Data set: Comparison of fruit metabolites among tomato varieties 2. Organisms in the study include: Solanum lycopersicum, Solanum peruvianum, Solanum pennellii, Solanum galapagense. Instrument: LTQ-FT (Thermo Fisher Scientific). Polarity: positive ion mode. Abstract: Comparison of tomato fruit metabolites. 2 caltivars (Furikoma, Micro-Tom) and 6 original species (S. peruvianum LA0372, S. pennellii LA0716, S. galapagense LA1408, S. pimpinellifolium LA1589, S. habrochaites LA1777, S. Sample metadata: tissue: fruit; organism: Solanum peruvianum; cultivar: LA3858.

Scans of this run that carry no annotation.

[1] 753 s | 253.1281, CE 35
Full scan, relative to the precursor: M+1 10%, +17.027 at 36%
85.1070 6
90.9747 15
127.0941 9
136.1221 100
145.0328 36
157.0081 10
163.0588 97
169.1410 12
175.0941 5
198.9747 25
207.0760 11
208.0837 17
217.0356 19
226.1527 7
230.1609 3
235.0283 33
236.0997 43
244.2653 14

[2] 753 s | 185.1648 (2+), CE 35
121.2465 5
149.1411 4
167.6814 13
176.4640 100
203.2091 10

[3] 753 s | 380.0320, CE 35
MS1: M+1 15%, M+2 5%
311.9733 100

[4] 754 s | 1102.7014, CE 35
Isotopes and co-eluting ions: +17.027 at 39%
339.2008 10
485.2746 10
486.2691 17
487.1893 6
536.2537 5
607.2938 7
608.4424 8
632.6481 6
647.3479 12
648.4200 22
665.2346 71
666.3108 100
892.3770 11
893.4559 7
971.4949 9
1043.6377 6
1044.4008 22
1084.4587 37

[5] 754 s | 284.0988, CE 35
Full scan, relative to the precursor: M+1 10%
152.0969 100

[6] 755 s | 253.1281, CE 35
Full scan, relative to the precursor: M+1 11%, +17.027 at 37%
85.0257 7
90.9701 14
97.0303 2
127.1226 13
136.0655 6
145.0433 43
157.0038 4
162.9518 100
169.0688 9
199.1316 27
207.1444 4
208.1997 2
217.0723 23
226.2598 2
235.1196 9

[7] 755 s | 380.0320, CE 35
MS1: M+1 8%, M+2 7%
311.9217 100

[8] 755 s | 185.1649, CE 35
125.1628 3
131.1265 10
141.0061 3
149.1123 100
155.1471 15
156.1474 11
163.2021 2

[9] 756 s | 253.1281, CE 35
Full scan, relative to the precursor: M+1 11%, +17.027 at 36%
73.1047 4
85.0882 9
91.0003 15
127.0914 14
145.0296 48
157.1434 6
163.0603 100
169.0772 7
199.2059 20
207.1384 6
208.2662 3
216.9665 24
234.9717 10
236.1195 2

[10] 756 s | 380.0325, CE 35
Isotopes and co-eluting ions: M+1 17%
311.9237 100

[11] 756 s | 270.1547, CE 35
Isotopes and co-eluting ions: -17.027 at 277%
137.1323 16
138.1246 6
158.1334 5
178.0245 6
189.9863 5
203.9478 39
205.9983 16
208.2655 6
209.2265 6
224.0998 18
225.2123 21
225.9585 5
242.0999 80
247.2367 12
252.0336 70
253.0672 100
255.0961 6
261.9225 18

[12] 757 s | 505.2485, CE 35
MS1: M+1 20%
162.1291 3
216.7537 3
253.0975 100
291.3407 5
297.0168 4
304.9832 3
307.0902 3
319.1615 7
324.2198 4
325.2845 5
341.4178 3
342.9810 4
357.6672 4
415.2140 3
440.8480 7
480.4953 5
486.8489 6
487.7134 3

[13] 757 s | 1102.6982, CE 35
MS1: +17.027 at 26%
339.2613 10
485.3613 15
486.2773 18
487.2854 8
504.0511 6
607.3016 8
608.3250 9
633.2057 6
647.3251 20
648.2637 34
665.2609 72
666.2250 100
892.4519 7
893.4520 8
971.4662 11
989.3926 11
1044.6121 25
1084.5212 45

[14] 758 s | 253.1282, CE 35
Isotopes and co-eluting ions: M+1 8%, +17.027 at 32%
91.0066 12
97.0389 4
115.0876 2
127.1169 13
145.0784 48
157.0853 5
163.0237 100
169.1064 10
197.1180 4
199.1093 36
207.0807 9
208.2345 20
211.1769 2
217.0512 19
225.1388 3
235.1613 22
243.7648 3

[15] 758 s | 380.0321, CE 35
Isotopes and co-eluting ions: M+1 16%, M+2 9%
311.9445 100

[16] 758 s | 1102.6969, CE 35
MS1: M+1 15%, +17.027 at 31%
339.2118 7
485.3705 14
486.3411 24
487.2808 4
598.8167 8
607.2687 9
608.2518 5
647.2540 24
648.3163 29
665.2608 66
666.3271 100
891.8895 6
892.5770 9
971.0688 10
989.3813 6
1043.8030 10
1044.5564 32
1084.4553 52

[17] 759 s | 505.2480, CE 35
156.1856 18
179.1700 23
193.0612 26
252.8013 100
259.3192 44
305.0254 34
309.2181 41
328.2230 31
358.0756 17
373.1291 17
386.0771 20
400.0745 20
411.3742 42
451.1457 22
477.7513 41
487.1315 93
490.8668 51
496.2426 42

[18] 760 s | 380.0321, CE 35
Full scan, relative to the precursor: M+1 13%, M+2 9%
311.9771 100

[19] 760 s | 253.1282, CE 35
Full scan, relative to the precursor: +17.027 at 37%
85.0822 12
91.0654 16
127.0544 19
136.1393 8
145.0345 42
151.1158 7
162.9580 100
169.0708 9
197.1905 10
198.9398 25
207.1226 24
208.2565 53
209.2087 10
216.8895 32
225.2459 7
235.1274 44
236.1341 12
243.9327 7

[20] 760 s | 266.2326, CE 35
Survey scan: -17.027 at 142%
119.0469 4
136.0737 5
166.0685 10
167.0752 8
174.1364 7
192.2129 5
202.0016 77
220.2638 34
222.8594 13
225.0501 6
230.0524 13
238.0229 100
239.1811 6
248.0989 33
249.1257 31
250.9649 6
257.0260 14
257.7429 10

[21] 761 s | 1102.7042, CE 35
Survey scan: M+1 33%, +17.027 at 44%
339.2111 6
485.3684 19
486.2455 17
487.2155 6
536.2187 6
607.3629 7
608.2424 12
647.2231 20
648.2980 22
665.2361 59
666.2520 100
746.4116 5
891.1180 4
892.4642 10
971.4698 10
989.4792 11
1044.4110 30
1084.6040 45

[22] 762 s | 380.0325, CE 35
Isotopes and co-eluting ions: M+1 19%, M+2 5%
311.9491 100

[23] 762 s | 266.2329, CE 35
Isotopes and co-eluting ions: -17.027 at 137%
119.0861 4
166.0603 12
167.1272 8
173.9776 9
194.9895 4
202.0888 54
210.9191 4
220.1272 34
221.2686 7
230.1262 13
238.0358 100
239.1630 7
248.1324 28
249.0736 19
250.9169 4
256.9930 11
258.0061 19
259.8524 10

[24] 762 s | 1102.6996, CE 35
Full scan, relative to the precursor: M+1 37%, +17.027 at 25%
339.1051 10
485.2257 16
486.3137 15
487.3427 7
607.3375 6
608.2460 6
633.2180 5
647.3255 25
648.3256 23
665.1970 66
666.2286 100
892.1047 15
893.4211 8
971.5248 8
989.4652 8
1044.3009 27
1074.4454 7
1084.5298 37

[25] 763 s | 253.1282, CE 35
127.1325 11
136.1515 13
145.0736 44
147.1188 11
162.9741 100
169.0553 13
197.0739 50
199.0380 44
207.0788 89
208.0713 76
208.9652 15
216.9337 47
225.1178 26
235.0659 88
236.0810 28
237.1816 19
241.2486 12
243.9545 33

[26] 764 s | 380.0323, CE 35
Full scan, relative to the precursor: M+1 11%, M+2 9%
311.9312 100

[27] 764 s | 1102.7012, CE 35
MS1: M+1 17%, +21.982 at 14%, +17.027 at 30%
339.1984 6
485.3203 15
486.2045 17
504.0658 6
607.1955 6
608.2029 9
647.2267 21
648.2921 26
665.2566 51
666.3197 100
746.2778 4
834.1694 4
892.5479 16
893.4607 9
971.4158 6
989.3497 8
1044.5079 30
1084.5096 37

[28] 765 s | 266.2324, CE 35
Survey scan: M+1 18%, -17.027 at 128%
136.0291 6
166.1045 9
167.1670 5
195.0371 9
202.0917 59
220.0912 21
220.9774 5
223.0325 5
230.0982 7
235.1086 5
238.0588 100
238.9885 4
248.0854 4
249.1046 9
251.0854 9
257.2295 10
257.9319 30
259.9690 6

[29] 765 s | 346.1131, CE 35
166.1802 14
184.0549 100

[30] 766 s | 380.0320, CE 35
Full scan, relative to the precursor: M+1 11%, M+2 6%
311.9516 100

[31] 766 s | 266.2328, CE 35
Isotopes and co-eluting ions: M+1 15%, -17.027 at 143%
166.1246 12
167.1433 12
174.1443 16
195.1654 6
201.9935 66
202.9945 7
213.1037 6
220.1635 31
229.9159 5
235.1726 7
237.9509 100
239.0270 9
248.0470 23
249.0023 17
249.8871 6
250.8091 14
257.0853 24
257.8420 42

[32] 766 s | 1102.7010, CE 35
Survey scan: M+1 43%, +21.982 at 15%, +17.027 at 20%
391.2183 5
485.3126 14
486.2197 23
487.2193 5
504.3073 8
608.2186 13
647.2653 20
648.1425 27
665.2819 77
666.3364 100
835.3784 5
891.7712 6
892.6509 9
893.4509 6
971.3951 6
989.4666 8
1044.3915 41
1084.5869 49

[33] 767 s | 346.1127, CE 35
166.0386 16
184.0652 100

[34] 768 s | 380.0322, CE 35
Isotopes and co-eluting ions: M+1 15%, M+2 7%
311.9430 100

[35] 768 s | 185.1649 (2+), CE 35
121.1773 5
149.1306 6
167.6531 12
176.4727 100
203.3388 10

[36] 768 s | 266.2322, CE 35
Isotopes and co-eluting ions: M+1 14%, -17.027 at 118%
166.0425 12
166.9682 9
174.0568 6
202.0643 69
203.0055 6
220.1972 19
221.9680 9
222.9919 10
234.2944 4
237.9887 100
239.1982 4
248.0601 13
249.1149 7
249.9629 7
251.0425 4
254.9945 8
257.3156 38
258.3254 14

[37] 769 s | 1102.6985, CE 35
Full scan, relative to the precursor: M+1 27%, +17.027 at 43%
339.1016 6
391.3115 6
485.4167 16
486.3875 12
607.2466 6
608.3115 6
647.4510 19
648.3942 23
665.2012 70
666.2444 100
745.8675 4
891.8634 7
892.5826 7
893.3710 8
971.4182 7
989.5559 10
1044.3870 26
1084.4713 49

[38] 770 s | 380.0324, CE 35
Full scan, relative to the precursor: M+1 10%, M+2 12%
311.9290 100

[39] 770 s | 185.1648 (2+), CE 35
121.1312 7
149.1553 9
167.6938 10
176.4764 100
203.2979 10

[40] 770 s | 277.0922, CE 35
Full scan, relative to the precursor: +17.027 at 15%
120.1446 3
175.1485 4
177.1524 14
187.0770 48
190.9492 4
204.8922 7
205.8832 6
212.1963 4
215.0429 6
219.1912 10
221.1922 13
231.0016 34
233.1938 4
235.1922 63
249.0179 35
259.0137 100
259.9082 6
268.0687 6

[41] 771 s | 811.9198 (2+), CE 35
308.1889 5
666.1130 6
666.9750 8
680.1433 24
680.9323 41
723.2607 19
728.1552 6
736.7715 45
737.5067 100
788.8443 22
794.0928 12
1067.5283 6
1164.5341 4
1165.5665 11
1166.5221 15
1167.5588 4
1222.5276 5
1223.5162 5

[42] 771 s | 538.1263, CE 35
231.0665 8
306.1167 13
317.1599 5
333.9861 100
409.0897 66
520.0789 11

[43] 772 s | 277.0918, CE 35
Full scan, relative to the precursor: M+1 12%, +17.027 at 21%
87.0964 6
115.1550 100
137.1185 4
177.1055 8
187.1432 8
231.0060 5
235.1729 15
248.9420 9
259.1576 13

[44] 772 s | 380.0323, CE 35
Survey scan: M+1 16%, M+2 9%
311.9334 100

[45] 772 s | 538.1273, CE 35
231.0946 7
306.0298 13
317.1279 5
334.0531 100
409.0629 58
520.1755 10

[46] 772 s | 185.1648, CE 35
146.1659 3
149.1595 100
162.1439 6

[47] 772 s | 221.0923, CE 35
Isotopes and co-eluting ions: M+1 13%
175.1375 49
203.0912 100
204.0312 3

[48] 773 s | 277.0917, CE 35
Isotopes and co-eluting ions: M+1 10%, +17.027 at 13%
86.9947 6
115.0575 100
177.1390 4
187.1027 5
230.9564 4
235.2863 8
249.0628 5
259.1150 10
268.2293 2

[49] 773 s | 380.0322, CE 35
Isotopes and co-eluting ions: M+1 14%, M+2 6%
311.9610 100

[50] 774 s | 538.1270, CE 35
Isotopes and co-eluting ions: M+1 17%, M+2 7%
231.1831 7
306.0330 13
317.0833 5
334.0084 100
409.0908 62
520.1072 10

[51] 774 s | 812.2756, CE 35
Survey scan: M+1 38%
308.1685 37
488.0234 16
650.1758 9
666.1791 10
666.8835 8
667.4922 7
680.1711 26
680.8140 34
681.4640 25
723.1386 18
723.9756 12
736.7170 46
737.3633 100
738.0683 61
788.8232 17
789.5179 22
794.2475 12
802.6337 10

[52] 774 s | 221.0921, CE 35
175.1071 51
203.1079 100
204.1270 2

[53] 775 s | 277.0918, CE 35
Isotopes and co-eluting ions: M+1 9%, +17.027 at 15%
87.0889 5
115.0693 100
235.2198 3

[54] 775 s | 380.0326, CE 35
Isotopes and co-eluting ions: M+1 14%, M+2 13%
311.9120 100

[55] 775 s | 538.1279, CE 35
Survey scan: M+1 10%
231.1236 8
306.1221 12
317.1303 6
334.0482 100
409.0392 64
520.1459 10

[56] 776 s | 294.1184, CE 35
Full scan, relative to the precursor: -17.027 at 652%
129.1264 14
173.0757 3
249.1164 100
276.1522 5
277.1762 5

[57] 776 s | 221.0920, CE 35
175.1976 61
203.2060 100
204.0892 4

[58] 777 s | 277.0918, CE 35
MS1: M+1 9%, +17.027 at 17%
87.1221 5
115.0445 100

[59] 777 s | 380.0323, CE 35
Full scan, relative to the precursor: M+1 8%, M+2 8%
311.9575 100

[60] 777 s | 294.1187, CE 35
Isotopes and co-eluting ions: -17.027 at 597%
129.0865 9
173.0881 3
249.1279 100
276.0530 4
277.1086 5

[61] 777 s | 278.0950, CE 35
116.0809 53
140.0483 14
156.9059 9
166.1469 8
174.2174 6
188.1915 5
202.1902 5
226.8571 9
232.0713 23
236.2522 12
240.7273 7
241.9360 7
243.0960 5
250.1587 14
254.8825 6
260.1086 100
261.0320 16
268.8575 9

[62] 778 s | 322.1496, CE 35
115.1511 18
160.1037 18
276.9959 100
304.0404 5

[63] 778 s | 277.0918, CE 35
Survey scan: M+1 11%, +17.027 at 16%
115.0218 100

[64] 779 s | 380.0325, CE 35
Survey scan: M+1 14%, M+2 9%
311.9219 100

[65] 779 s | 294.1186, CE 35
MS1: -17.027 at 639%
173.0361 4
249.0364 100
276.1274 9
277.1627 7

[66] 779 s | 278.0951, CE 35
115.1340 80
122.0240 3
140.1516 31
189.1163 6
189.9981 9
192.1497 3
198.1586 5
222.2506 4
226.9912 8
232.0502 17
233.0609 6
236.2410 9
240.7471 4
242.1812 4
250.0698 10
260.1593 100
261.2105 5
269.1803 9

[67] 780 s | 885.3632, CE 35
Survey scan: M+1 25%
624.7123 79
722.7719 100
802.7932 22
818.9187 59
849.0768 9
858.4566 58

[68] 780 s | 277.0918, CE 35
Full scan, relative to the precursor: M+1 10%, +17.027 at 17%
87.1097 5
115.0794 100
177.2123 3
235.2119 3
259.2485 2

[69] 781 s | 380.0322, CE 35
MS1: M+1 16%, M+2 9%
311.9182 100

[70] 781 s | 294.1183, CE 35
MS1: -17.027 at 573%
172.8456 2
249.0756 100
276.2326 10
277.1712 18
284.9966 3

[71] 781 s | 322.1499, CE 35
115.1287 34
160.1270 12
175.9884 4
192.0349 6
193.0903 7
234.0512 9
251.2389 10
254.0663 7
260.2196 6
276.1591 11
276.9580 100
278.0350 15
286.2108 4
299.6873 11
304.1175 34
305.3115 14
313.0511 15
314.1140 7

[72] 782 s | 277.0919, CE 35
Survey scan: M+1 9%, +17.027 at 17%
115.1387 100
137.1134 5
177.0623 8
187.0311 3
201.0550 3
211.0115 2
217.0824 4
221.0896 2
231.0857 7
232.1701 4
233.2068 3
235.1607 37
248.9894 14
259.2180 16
260.2572 7
268.0816 4

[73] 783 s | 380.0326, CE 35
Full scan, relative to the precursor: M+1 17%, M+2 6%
311.9249 100

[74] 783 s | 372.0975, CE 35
136.0873 100
201.0514 3
218.9721 4
237.0387 13
